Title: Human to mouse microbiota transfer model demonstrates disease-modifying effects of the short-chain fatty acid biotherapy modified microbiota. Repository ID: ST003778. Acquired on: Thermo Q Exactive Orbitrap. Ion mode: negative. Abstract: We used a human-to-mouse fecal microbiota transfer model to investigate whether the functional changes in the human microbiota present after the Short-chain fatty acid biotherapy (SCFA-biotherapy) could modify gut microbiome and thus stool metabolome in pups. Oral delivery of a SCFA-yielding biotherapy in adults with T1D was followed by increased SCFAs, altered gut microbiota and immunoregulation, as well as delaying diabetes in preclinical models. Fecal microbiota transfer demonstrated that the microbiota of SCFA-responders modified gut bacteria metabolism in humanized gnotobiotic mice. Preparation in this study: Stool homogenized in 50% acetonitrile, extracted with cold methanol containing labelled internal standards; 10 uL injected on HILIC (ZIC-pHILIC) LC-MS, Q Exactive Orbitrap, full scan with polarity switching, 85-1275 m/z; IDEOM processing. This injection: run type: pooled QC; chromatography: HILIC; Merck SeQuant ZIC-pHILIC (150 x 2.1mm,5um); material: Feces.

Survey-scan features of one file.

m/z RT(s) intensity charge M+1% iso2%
280.9052 845 5.4e4 - - -
368.8700 845 5.3e4 - - -
330.8708 845 4.6e4 - - -
243.0461 845 4.3e4 - - -
394.8500 846 2.4e5 - - -
288.8859 846 1.5e5 - - -
434.8423 846 1.5e5 - - -
352.8938 846 1.2e5 1 17 -
300.8937 846 1.2e5 - - -
361.8642 846 7.8e4 - - -
606.7782 846 6.7e4 - - -
256.0954 846 6.6e4 - - -
218.0515 846 5.6e4 - - -
500.8143 847 1.6e5 - - -
540.8065 847 6.6e4 - - -
219.0451 849 3.2e5 - - -
372.8580 849 5.7e4 - - -
584.7862 849 4.4e4 - - -
92.9277 850 2.1e5 - - -
94.9248 850 1.9e5 - - -
392.8547 850 7.3e4 - - -
458.8268 850 5.4e4 - - -
507.0808 850 4.5e4 - - -
331.0392 851 1.8e5 - - -
286.8904 851 1.5e5 - - -
352.8621 851 1.3e5 - - -
248.8946 851 9.1e4 - - -
524.8288 851 5.7e4 - - -
478.8231 851 4.6e4 - - -
180.9260 852 3.7e5 - - -
685.0666 852 1.3e5 1 32 -
412.8493 852 5.4e4 - - -
410.8230 852 5.4e4 - - -
344.8519 852 5.1e4 - - -
518.8119 852 4.7e4 - - -
304.8884 852 4.6e4 - - -
246.8977 853 2.1e5 - - -
158.9440 853 2.0e5 - - -
182.9230 853 1.5e5 - - -
494.7977 853 6.7e4 - - -
452.8091 853 6.5e4 - - -
428.1782 853 5.6e4 - - -
162.8389 854 2.6e5 - - -
160.8418 854 2.3e5 - - -
240.8810 854 1.5e5 - - -
280.8734 854 9.6e4 - - -
304.8572 854 7.0e4 - - -
372.0225 854 6.3e4 - - -
386.8371 854 4.8e4 - - -
388.8338 854 4.7e4 - - -
242.8778 854 4.7e4 - - -
214.9015 854 4.4e4 - - -
346.8450 855 8.9e4 - - -
160.9414 855 7.6e4 - - -
665.0896 855 7.4e4 - - -
331.5408 855 5.2e4 - - -
140.9335 855 1.9e5 - - -
238.8846 855 1.3e5 - - -
96.9219 855 1.3e5 - - -
298.8401 855 8.3e4 - - -
148.9617 856 7.3e4 - - -
404.8042 856 5.5e4 - - -
198.8919 857 2.2e5 - - -
200.8891 857 2.1e5 - - -
350.0411 857 1.9e5 - - -
198.9240 857 9.4e4 - - -
232.8679 857 6.1e4 - - -
366.0052 857 5.5e4 - - -
98.9732 858 1.9e5 - - -
407.9982 858 7.6e4 - - -
132.8728 858 4.6e4 - - -
256.8510 859 9.6e4 - - -
153.0669 859 6.6e4 - - -
127.0510 859 4.7e4 - - -
96.9797 860 2.6e5 - - -
98.9771 860 1.1e5 - - -
94.9278 860 5.8e4 - - -
302.0993 861 2.5e5 - - -
96.9628 861 1.8e5 - - -
153.5323 861 1.2e5 - - -
164.0351 861 9.5e4 - - -
401.9850 861 8.6e4 - - -
144.9811 861 5.8e4 - - -
286.0784 861 4.8e4 - - -
171.8312 862 3.7e5 - - -
443.9754 862 3.6e5 - - -
388.0145 862 3.3e5 - - -
263.1341 862 3.0e5 - - -
210.9404 862 5.9e4 - - -
445.9726 863 2.8e5 - - -
96.9759 863 2.4e5 - - -
344.0235 863 2.1e5 - - -
379.9997 863 2.1e5 - - -
245.0430 863 1.6e5 - - -
597.3851 863 1.5e5 - - -
211.0753 863 1.3e5 - - -
188.0093 863 8.4e4 - - -
94.9219 863 8.3e4 - - -
145.0616 863 7.7e4 - - -
242.0778 863 6.6e4 - - -
164.0719 863 5.0e4 - - -
657.1208 864 2.1e5 - - -
251.0704 864 1.8e5 - - -
501.9331 864 1.5e5 - - -
98.9548 864 1.4e5 - - -
737.0625 864 1.0e5 - - -
191.0559 864 9.5e4 - - -
171.0773 864 7.0e4 - - -
297.2431 864 6.6e4 - - -
100.9886 864 4.9e4 - - -
613.1590 865 3.7e5 1 29 19
635.1406 865 3.4e5 1 28 -
366.0315 865 3.0e5 - - -
362.1023 865 1.7e5 - - -
173.8300 865 1.4e5 - - -
168.0663 865 1.2e5 - - -
344.0505 865 1.1e5 - - -
381.9974 865 7.1e4 - - -
92.0650 865 6.0e4 - - -
210.0881 866 2.7e5 - - -
277.0503 866 2.3e5 - - -
228.0985 866 2.3e5 - - -
342.0526 866 2.2e5 - - -
496.2404 866 2.1e5 - - -
134.9174 866 1.7e5 - - -
418.1114 866 1.5e5 - - -
679.1041 866 1.2e5 - - -
274.1046 866 1.1e5 - - -
421.2103 866 1.1e5 - - -
532.2175 866 9.9e4 - - -
204.5126 866 8.8e4 - - -
135.5404 866 8.7e4 - - -
561.8876 866 7.6e4 - - -
177.0335 866 7.6e4 - - -
115.0034 866 7.5e4 - - -
170.0442 866 7.4e4 - - -
228.2048 866 5.3e4 - - -
254.0779 866 3.9e5 - - -
96.9755 866 3.4e5 - - -
176.8256 866 1.7e5 - - -
503.9304 866 1.7e5 - - -
143.0461 866 1.7e5 - - -
491.3085 866 1.1e5 - - -
138.8599 866 9.5e4 - - -
260.0883 866 9.1e4 - - -
179.0459 866 8.2e4 - - -
150.9184 866 7.4e4 - - -
142.9305 866 7.2e4 - - -
158.0448 866 6.2e4 - - -
160.0071 867 1.2e5 - - -
222.1576 867 8.4e4 - - -
129.0556 867 8.4e4 - - -
185.1054 867 8.2e4 - - -
138.0559 867 7.0e4 - - -
129.0918 867 6.9e4 - - -
130.9570 868 4.0e5 - - -
273.0917 868 2.6e5 - - -
168.0246 868 1.8e5 - - -
402.1987 868 1.8e5 - - -
220.9707 868 1.7e5 - - -
214.0176 868 1.6e5 - - -
428.2143 868 1.4e5 - - -
262.1407 868 1.3e5 - - -
137.0355 868 1.2e5 - - -
187.0722 868 1.1e5 - - -
650.1364 868 9.7e4 - - -
365.0377 868 9.4e4 - - -
253.0097 868 8.7e4 - - -
87.0560 868 7.1e4 - - -
243.0617 869 3.0e5 - - -
180.8398 869 2.9e5 - - -
299.0244 869 2.9e5 - - -
161.0453 869 2.4e5 - - -
198.9541 869 1.6e5 - - -
158.9115 869 1.2e5 - - -
221.0470 869 1.1e5 - - -
319.0308 869 9.2e4 - - -
135.0308 869 8.6e4 - - -
173.0453 869 8.3e4 - - -
298.0279 869 6.0e4 - - -
90.9356 869 4.9e4 - - -
331.1490 870 2.7e5 - - -
218.0328 870 1.7e5 - - -
96.9622 870 1.7e5 - - -
184.0613 870 1.6e5 - - -
216.8809 870 9.4e4 - - -
120.9486 871 3.0e5 - - -
176.0093 871 2.1e5 - - -
212.8867 871 2.0e5 - - -
385.2338 871 1.9e5 - - -
110.8988 871 9.0e4 - - -
156.0244 871 8.0e4 - - -
315.2095 871 7.6e4 - - -
125.0354 871 6.4e4 - - -
192.0356 872 3.1e5 - - -
288.9084 872 2.5e5 - - -
132.9203 872 2.3e5 - - -
132.9539 872 1.9e5 - - -
172.9576 872 1.9e5 - - -
270.7979 872 1.7e5 - - -
